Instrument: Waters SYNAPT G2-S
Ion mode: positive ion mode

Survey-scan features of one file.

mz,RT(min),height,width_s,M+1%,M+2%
382.997,0.14,1.9e2,4,-,-
731.136,0.16,1.6e2,15,-,-
144.102,0.16,1.5e2,13,-,-
312.363,0.17,1.7e2,19,-,-
230.138,0.19,2.5e2,9,-,-
301.017,0.19,2.2e2,12,-,-
570.593,0.19,2.0e2,7,-,-
257.968,0.19,1.5e2,17,-,-
258.277,0.21,1.7e2,11,-,-
173.079,0.21,1.6e2,19,-,-
465.001,0.21,1.5e2,13,-,-
693.187,0.24,1.8e2,8,-,-
752.236,0.26,4.0e2,18,-,-
360.958,0.26,1.6e2,20,-,-
570.598,0.26,1.5e2,7,-,-
382.998,0.26,1.5e2,7,-,-
429.238,0.26,1.4e2,11,-,-
281.050,0.28,2.0e2,10,-,-
615.457,0.31,1.6e2,12,-,-
571.428,0.31,1.5e2,10,-,-
285.038,0.32,2.3e2,11,-,-
612.188,0.32,2.3e2,19,-,-
835.239,0.34,2.9e2,16,-,-
101.019,0.34,1.8e2,29,-,-
402.410,0.36,2.0e2,29,-,-
346.310,0.36,1.6e2,20,-,-
404.990,0.37,2.0e2,19,-,-
526.429,0.37,1.6e2,5,-,-
537.167,0.37,1.5e2,9,-,-
799.237,0.39,1.8e2,7,-,-
388.395,0.41,4.5e2,25,-,-
301.022,0.41,2.1e2,11,-,-
312.194,0.41,1.7e2,10,-,-
143.042,0.41,1.4e2,13,-,-
247.006,0.43,2.0e2,9,-,-
214.255,0.44,1.5e2,6,-,-
711.209,0.46,4.6e2,29,-,-
169.136,0.46,1.8e2,11,-,-
157.134,0.46,1.7e2,19,-,-
761.219,0.49,4.6e2,45,-,-
611.189,0.49,2.3e2,20,-,-
187.126,0.49,2.0e2,21,-,-
355.287,0.49,1.7e2,22,-,-
322.994,0.51,4.3e2,10,-,-
324.987,0.51,1.4e2,7,-,-
392.246,0.51,1.4e2,26,-,-
800.251,0.53,4.1e2,34,-,-
715.158,0.53,1.7e2,10,-,-
681.493,0.53,1.6e2,6,-,-
799.260,0.53,1.6e2,11,-,-
212.238,0.57,2.4e2,17,-,-
355.070,0.57,1.7e2,28,-,-
762.214,0.57,1.7e2,14,-,-
209.173,0.59,2.4e2,28,-,-
383.000,0.59,2.3e2,9,-,-
516.538,0.59,1.5e2,14,-,-
145.101,0.61,4.4e2,5,-,-
217.158,0.61,4.3e2,4,-,-
687.200,0.61,3.8e2,7,-,-
133.101,0.61,3.5e2,5,-,-
119.085,0.61,3.5e2,10,-,-
375.214,0.61,3.0e2,26,-,-
423.198,0.61,2.6e2,23,-,-
418.242,0.61,2.3e2,10,-,-
612.179,0.61,2.0e2,17,-,-
537.163,0.61,1.9e2,3,-,-
551.632,0.61,1.8e2,27,-,-
429.234,0.61,1.8e2,11,-,-
189.126,0.61,1.8e2,5,-,-
147.117,0.61,1.6e2,8,-,-
105.069,0.61,1.5e2,7,-,-
761.208,0.61,1.4e2,6,-,-
125.096,0.63,3.9e2,4,-,-
353.215,0.63,3.5e2,7,-,-
391.208,0.63,2.9e2,3,-,-
135.081,0.63,2.4e2,7,-,-
231.138,0.63,2.2e2,4,-,-
193.124,0.63,1.9e2,4,-,-
391.192,0.63,1.8e2,5,-,-
351.198,0.64,3.1e2,5,-,-
215.143,0.64,2.4e2,5,-,-
123.080,0.64,2.3e2,6,-,-
346.312,0.64,2.1e2,13,-,-
368.424,0.64,1.7e2,23,-,-
107.085,0.64,1.6e2,11,-,-
311.166,0.64,1.5e2,6,-,-
694.183,0.64,1.4e2,14,-,-
681.488,0.66,2.0e2,5,-,-
118.065,0.66,1.9e2,10,-,-
323.129,0.69,3.5e2,4,-,-
715.164,0.69,3.1e2,13,-,-
215.126,0.69,2.7e2,5,-,-
283.137,0.69,2.0e2,6,-,-
423.178,0.69,1.8e2,10,-,-
536.164,0.69,1.6e2,5,-,-
155.974,0.71,1.5e2,24,-,-
392.246,0.73,2.6e2,8,-,-
277.105,0.73,2.3e2,5,-,-
173.079,0.73,2.0e2,13,-,-
207.123,0.73,1.9e2,16,-,-
